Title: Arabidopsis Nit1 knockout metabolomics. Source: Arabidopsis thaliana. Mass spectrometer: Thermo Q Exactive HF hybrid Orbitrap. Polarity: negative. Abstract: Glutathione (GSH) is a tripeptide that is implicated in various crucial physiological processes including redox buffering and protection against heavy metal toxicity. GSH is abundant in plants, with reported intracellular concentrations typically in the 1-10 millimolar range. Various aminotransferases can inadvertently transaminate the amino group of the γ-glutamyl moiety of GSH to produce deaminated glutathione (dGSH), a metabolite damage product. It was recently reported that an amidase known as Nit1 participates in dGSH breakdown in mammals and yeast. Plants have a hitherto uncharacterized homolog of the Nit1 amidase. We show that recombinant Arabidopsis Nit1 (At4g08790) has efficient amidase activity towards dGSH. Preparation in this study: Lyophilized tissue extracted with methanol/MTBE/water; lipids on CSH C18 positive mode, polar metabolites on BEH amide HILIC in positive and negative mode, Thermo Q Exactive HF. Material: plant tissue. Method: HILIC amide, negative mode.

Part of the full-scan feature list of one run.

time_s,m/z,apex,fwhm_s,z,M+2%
399,226.012,1.2e6,5,-,-
399,775.188,1.1e6,2,-,-
399,535.146,1.1e6,2,1,-
399,147.029,1.1e6,4,-,-
399,133.049,1.1e6,5,-,-
399,395.192,1.0e6,2,-,-
399,153.868,9.7e5,5,-,-
399,317.101,9.5e5,2,-,-
399,83.013,9.2e5,2,-,-
399,101.023,9.1e5,9,-,-
399,233.030,8.7e5,2,-,-
399,176.074,8.5e5,2,-,-
399,115.002,8.1e5,5,-,-
399,100.932,8.0e5,6,-,-
399,109.028,7.9e5,2,-,-
399,183.029,7.7e5,2,-,-
399,158.045,7.4e5,5,-,-
399,135.029,7.3e5,2,-,-
399,216.993,7.2e5,3,-,-
399,172.007,7.0e5,2,-,-
399,277.123,7.0e5,2,-,-
399,245.007,7.0e5,2,-,-
399,133.013,6.8e5,2,-,-
399,158.846,6.4e5,6,-,-
399,239.067,6.2e5,2,-,-
399,389.124,6.1e5,3,-,-
399,179.038,5.9e5,6,-,-
399,165.040,5.8e5,2,-,-
399,319.031,5.6e5,2,-,-
399,170.832,5.1e5,2,-,-
399,120.011,4.9e5,1,-,-
399,355.104,4.9e5,2,-,-
399,96.921,4.7e5,3,-,-
399,338.089,4.7e5,2,-,-
399,204.030,4.7e5,2,-,-
399,196.985,4.6e5,2,-,-
399,156.846,4.5e5,4,-,-
399,84.768,4.4e5,2,-,-
399,393.177,4.3e5,2,-,-
399,188.092,4.1e5,7,-,-
399,341.088,4.1e5,3,-,-
399,166.832,3.8e5,2,-,-
399,319.098,3.8e5,2,-,-
399,231.064,3.7e5,1,-,-
399,247.004,3.7e5,2,-,-
399,228.980,3.7e5,5,-,-
399,317.124,3.6e5,3,-,-
399,228.009,3.4e5,6,-,-
399,548.178,3.4e5,5,-,-
399,125.023,3.2e5,3,-,-
399,228.931,3.2e5,2,-,-
399,144.029,3.1e5,4,-,-
399,229.007,3.0e5,6,-,-
399,252.008,2.9e5,2,-,-
399,120.995,2.9e5,3,-,-
399,360.178,2.8e5,2,-,-
399,303.036,2.7e5,4,-,-
399,212.927,2.7e5,1,-,-
399,84.777,2.7e5,3,-,-
399,247.046,2.7e5,3,-,-
399,289.057,2.7e5,4,-,-
399,132.029,2.6e5,2,-,-
399,457.245,2.6e5,2,-,-
399,426.213,2.6e5,3,-,-
399,200.056,2.6e5,2,-,-
400,381.060,3.1e6,2,1,30
400,255.822,1.9e6,4,-,-
400,257.819,1.9e6,4,-,-
400,345.083,1.6e6,3,-,-
400,259.082,7.4e5,3,-,-
400,259.816,5.9e5,4,-,-
400,413.058,5.7e5,2,-,-
400,567.121,3.8e5,2,-,-
401,89.023,2.3e6,2,-,-
401,321.038,1.8e6,3,1,32
401,507.099,1.2e6,2,-,-
401,205.839,8.3e5,3,-,-
401,207.836,7.9e5,3,-,-
401,155.865,7.7e5,5,-,-
401,537.110,4.5e5,2,-,-
401,531.099,4.3e5,3,-,-
401,124.039,3.8e5,3,-,-
401,134.864,3.7e5,6,-,-
401,179.840,3.4e5,3,-,-
401,519.100,3.1e5,2,-,-
401,540.140,3.1e5,2,-,-
401,154.998,3.0e5,5,-,-
401,209.833,2.8e5,3,-,-
401,477.089,3.4e6,3,1,6
401,631.153,3.3e6,2,1,-
401,72.992,2.2e6,4,1,-
401,129.018,2.0e6,4,-,-
401,263.117,1.2e6,3,1,30
401,201.801,1.2e6,4,-,-
401,408.079,1.0e6,3,1,-
401,480.118,7.6e5,2,1,-
401,108.021,7.5e5,3,-,-
401,419.110,7.2e5,3,1,-
401,71.265,6.9e5,3,-,-
401,231.931,6.6e5,3,-,-
401,523.148,6.6e5,2,-,-
401,625.142,5.3e5,2,-,-
401,193.815,5.2e5,4,-,-
401,445.904,4.9e5,2,-,-
401,459.078,4.6e5,3,-,-
401,447.900,4.2e5,3,-,-
401,152.010,4.0e5,2,-,-
401,71.266,3.8e5,3,-,-
401,517.183,3.6e5,2,-,-
401,241.047,3.6e5,4,-,-
401,181.837,3.0e5,3,-,-
401,143.034,2.5e5,2,-,-
402,151.060,3.1e6,4,1,-
402,348.057,2.0e6,3,1,-
402,197.066,1.6e6,4,1,-
402,152.001,3.9e5,2,-,-
402,228.137,3.3e5,2,-,-
402,593.113,2.8e5,2,-,-
402,99.008,1.8e6,3,-,-
402,236.004,5.1e5,5,-,-
402,100.932,5.0e5,2,-,-
402,358.995,4.6e5,2,-,-
402,337.104,3.9e5,2,-,-
402,386.014,3.2e5,2,-,-
402,187.860,2.5e5,3,-,-
403,91.002,1.8e6,18,-,-
403,108.901,8.0e5,1,-,-
403,110.898,4.9e5,2,-,-
403,135.920,4.7e5,2,-,-
403,162.939,3.8e5,2,-,-
403,133.050,3.6e6,4,1,-
403,147.065,2.5e5,4,-,-
404,463.049,7.1e5,3,1,-
404,145.949,3.6e5,2,-,-
404,219.014,1.2e6,3,1,-
404,124.990,7.4e5,3,-,-
404,377.045,4.0e5,2,-,-
404,253.002,3.5e5,2,-,-
404,326.172,3.3e5,2,1,-
405,203.082,8.6e5,2,1,-
405,124.990,8.2e5,3,-,-
405,233.078,1.3e6,3,1,-
405,143.045,6.8e5,3,1,-
405,287.044,3.9e5,2,1,-
406,248.033,1.6e6,2,1,7
407,739.211,3.8e5,3,1,11
407,378.204,3.3e5,3,1,-
409,343.107,4.2e5,3,1,-
409,128.953,8.4e5,6,-,-
410,128.984,8.6e5,6,-,-
411,128.951,4.8e5,7,-,-
411,339.109,3.5e5,3,-,-
411,403.124,2.5e5,3,-,-
413,128.948,2.7e5,5,-,-
413,129.361,2.5e5,4,-,-
413,128.556,2.5e5,6,-,-
414,478.088,8.8e5,2,1,14
414,130.086,5.6e5,3,-,-
414,562.050,4.6e5,2,1,-
414,716.691,9.7e5,6,1,64
414,800.652,5.5e5,6,1,67
414,552.763,4.2e5,5,-,-
414,300.878,4.0e5,8,-,-
414,636.725,2.7e5,5,-,-
414,632.729,2.2e6,6,1,51
414,61.987,1.2e6,3,-,-
414,468.801,3.7e5,6,-,-
414,74.220,3.3e5,6,-,-
415,384.840,5.3e5,6,-,-
418,61.987,1.8e6,2,-,-
418,91.002,1.6e6,15,-,-
419,220.047,8.6e5,3,1,9
419,352.104,5.0e5,3,1,2
419,61.987,2.2e6,1,-,-
419,130.956,7.1e5,2,-,-
420,162.058,2.9e5,3,-,-
422,61.987,2.9e6,3,-,-
422,181.071,4.6e5,3,1,-
422,327.130,4.1e5,3,1,-
422,325.107,2.9e5,2,1,-
422,277.119,4.9e5,3,1,-
422,389.113,3.9e5,2,1,-
423,219.014,1.5e6,11,1,-
423,145.949,6.6e5,6,-,-
423,341.124,2.5e5,3,1,-
424,220.082,8.0e5,7,1,-
424,214.048,4.1e5,3,1,6
424,130.086,1.8e6,3,1,-
424,351.177,4.2e5,3,1,3
426,61.987,2.9e6,5,-,-
426,351.069,1.8e6,2,1,8
426,145.949,7.4e5,3,-,-
426,162.939,3.2e5,4,-,-
427,61.987,3.0e6,4,-,-
428,71.013,3.4e5,5,-,-
428,266.088,1.3e6,8,1,5
428,330.120,1.2e6,3,1,3
428,119.034,9.8e5,7,-,-
428,99.008,8.0e5,8,-,-
428,145.949,7.9e5,2,-,-
428,352.104,7.9e5,3,1,-
428,196.028,6.3e5,5,1,5
428,75.007,4.5e5,2,-,-
428,111.008,2.9e5,9,1,-
429,142.998,3.3e6,9,1,1
429,189.040,2.1e6,2,1,-
429,162.939,6.8e5,15,-,-
429,158.045,6.4e5,5,-,-
429,341.109,3.9e5,4,1,-
430,75.007,9.8e5,2,-,-
430,145.949,6.2e5,7,-,-
430,71.013,4.4e5,3,-,-
430,340.126,4.2e5,2,1,-
430,216.051,3.0e5,4,1,-
431,113.023,5.6e5,3,-,-
431,269.088,1.1e6,3,1,-
431,119.034,5.6e5,5,-,-
432,129.975,3.4e5,6,-,-
432,296.099,3.1e5,8,1,-
432,71.013,5.8e5,2,-,-
432,329.088,3.1e5,3,1,-
433,133.050,3.3e6,5,-,-
433,464.073,1.2e6,2,1,13
433,158.045,7.0e5,5,-,-
434,89.023,2.3e6,4,-,-
434,75.007,1.7e6,4,-,-
434,99.008,6.2e5,3,-,-
435,85.028,2.6e5,9,-,-
435,255.072,2.8e6,11,1,2
435,101.023,9.2e5,4,-,-
435,129.975,5.7e5,6,-,-
435,283.069,2.8e5,2,-,-
436,71.013,1.6e6,3,-,-
436,91.002,1.6e6,8,1,-
436,100.933,4.8e5,2,-,-
437,148.042,6.1e5,2,-,-
437,71.013,2.3e6,1,-,-
437,155.009,1.9e6,2,1,-
437,259.049,1.7e6,3,1,5
437,111.019,1.1e6,2,1,-
437,209.009,9.8e5,3,1,-
437,78.985,3.6e5,2,-,-
438,148.043,2.4e6,2,-,-
438,146.965,1.4e6,6,-,-
438,158.045,1.3e6,4,-,-
438,149.044,1.2e6,3,-,-
438,99.008,8.2e5,6,-,-
438,223.064,7.2e5,12,1,-
438,111.008,6.2e5,2,-,-
438,327.130,6.1e5,3,1,-
438,239.020,4.7e5,2,-,-
438,145.949,4.7e5,7,-,-
438,116.034,3.5e5,4,-,-
438,322.060,3.1e5,2,1,-
438,303.036,2.5e5,3,-,-
438,340.125,1.2e6,3,1,-
438,227.019,4.2e5,4,1,-
440,87.007,9.7e5,4,-,-
440,158.045,1.2e6,13,-,-
440,403.125,1.1e6,2,1,-
440,129.018,9.2e5,3,-,-
440,129.975,5.4e5,3,-,-
440,147.065,4.0e5,21,-,-
440,338.109,3.6e5,17,-,-
440,219.077,3.5e5,2,-,-
440,201.088,2.7e5,2,-,-
442,119.034,3.0e6,4,-,-
442,385.114,1.8e6,3,1,-
442,565.178,1.6e6,2,1,7
442,87.007,1.1e6,3,-,-
442,99.008,8.1e5,5,-,-
442,247.046,3.5e5,3,-,-
442,469.076,2.8e5,3,-,-
442,161.045,3.7e6,5,-,-
442,101.023,2.4e6,7,-,-
442,244.119,2.2e6,8,1,-
442,131.034,1.2e6,7,-,-
442,163.024,6.5e5,17,-,-
442,176.002,4.1e5,4,-,-
442,264.073,2.5e5,8,-,-
443,142.050,3.6e5,2,-,-
443,349.100,3.6e5,3,-,-
444,315.072,1.0e6,3,1,-
444,322.114,5.4e5,3,1,-
444,226.035,4.3e5,3,-,-
444,471.151,2.9e5,4,1,-
444,323.080,3.3e5,3,-,-
445,143.034,3.3e6,12,1,-
445,233.030,7.7e5,3,1,-
445,144.922,2.8e5,20,-,-
445,63.991,2.5e5,13,-,-
445,119.034,3.5e6,8,1,-
445,101.023,3.1e6,7,1,-
445,149.045,2.1e6,12,-,-
445,87.007,1.2e6,6,1,-
445,129.018,1.1e6,5,-,-
445,99.008,9.5e5,3,-,-
445,100.932,9.5e5,15,-,-
445,85.028,9.4e5,10,-,-
445,125.023,3.7e5,12,-,-
445,299.098,3.5e5,10,-,-
445,165.040,3.4e5,14,-,-
445,223.024,3.1e5,4,-,-
445,115.920,2.6e5,17,-,-
446,370.064,3.0e6,6,1,8
446,203.056,8.6e5,3,1,-
446,95.013,4.1e5,10,-,-
446,367.105,3.2e5,7,-,-
446,194.049,2.7e5,9,-,-
446,154.998,7.9e5,12,1,-
447,131.034,1.6e6,7,-,-
447,90.026,4.9e5,12,-,-
447,247.046,4.0e5,3,-,-
447,340.125,9.9e5,3,1,-
447,129.975,7.8e5,7,-,-
448,212.059,1.9e6,3,1,4
448,373.118,1.5e6,6,1,-
448,195.050,2.5e5,4,-,-
449,193.053,2.6e6,7,-,-
449,160.006,4.2e5,3,-,-
449,340.071,3.7e5,2,-,-
449,313.114,2.3e6,12,1,-
449,129.975,9.5e5,3,-,-
449,341.109,5.9e5,3,1,-
449,202.072,3.5e5,8,1,-
451,146.965,2.8e6,11,-,-
451,188.056,2.5e6,13,-,-
451,358.099,1.2e6,3,1,-
451,283.078,9.2e5,14,-,-
451,99.008,9.1e5,6,-,-
451,330.104,5.3e5,4,1,-
451,208.985,4.2e5,2,-,-
451,145.013,3.8e5,27,-,-
451,352.125,3.7e5,2,-,-
451,191.019,1.3e6,15,1,-
451,100.932,9.5e5,3,-,-
451,299.077,7.4e5,3,1,-
451,325.057,4.9e5,2,-,-
451,362.073,4.5e5,2,-,-
451,207.029,4.1e5,3,-,-
451,231.931,4.0e5,2,-,-
451,501.162,4.0e5,2,1,-
451,88.987,4.0e5,2,-,-
452,226.996,2.7e6,3,1,32
452,303.036,7.0e5,3,1,-
452,223.024,6.2e5,2,1,-
452,518.045,5.3e5,3,1,14
452,534.019,4.6e5,3,-,-
452,236.005,1.7e6,4,1,-
452,175.060,5.9e5,3,1,-
452,363.116,5.7e5,2,1,-
452,245.043,5.4e5,2,-,-
453,272.062,2.4e6,2,1,-
453,160.061,6.1e5,4,-,-
453,147.029,5.8e5,7,1,-
453,172.061,5.5e5,5,1,-
453,325.078,2.9e5,2,-,-
453,133.013,2.3e6,2,-,-
454,234.023,3.5e5,1,-,-
456,248.960,2.7e6,3,1,-
456,143.034,2.7e6,2,-,-
456,180.972,2.1e6,3,-,-
456,316.948,1.6e6,3,1,-
456,87.007,1.3e6,4,-,-
456,384.936,7.1e5,3,-,-
456,452.923,5.6e5,3,-,-
456,125.023,3.5e5,3,-,-
456,520.910,3.2e5,3,-,-
456,504.029,3.8e6,4,1,11
456,384.079,7.2e5,3,-,-
456,85.028,6.8e5,3,-,-
456,196.022,6.3e5,4,-,-
456,572.017,6.3e5,5,1,-
456,278.032,5.2e5,5,-,-
456,332.982,4.6e5,5,-,-
456,184.058,3.7e5,3,-,-
456,311.000,3.3e5,4,-,-
456,391.123,3.3e5,5,-,-
456,222.983,2.9e5,5,-,-
456,176.020,2.8e5,3,-,-
457,131.034,1.4e6,2,-,-
457,223.028,7.6e5,5,-,-
457,272.961,2.7e5,4,-,-
457,217.033,2.1e6,4,1,-
457,95.013,4.8e5,5,-,-
457,490.013,4.5e5,5,-,-
457,182.043,3.1e5,3,-,-
457,341.109,2.5e5,4,-,-
457,143.034,3.7e6,2,-,-
457,209.066,3.2e6,4,-,-
457,343.125,2.8e6,4,1,-
457,142.998,2.8e6,6,-,-
457,297.119,1.9e6,3,1,-
457,243.012,1.5e6,5,-,-
457,181.071,1.4e6,4,-,-
457,116.071,7.3e5,7,-,-
457,294.120,6.3e5,2,-,-
457,296.135,5.0e5,3,-,-
457,231.048,4.5e5,4,-,-
457,299.098,4.4e5,4,-,-
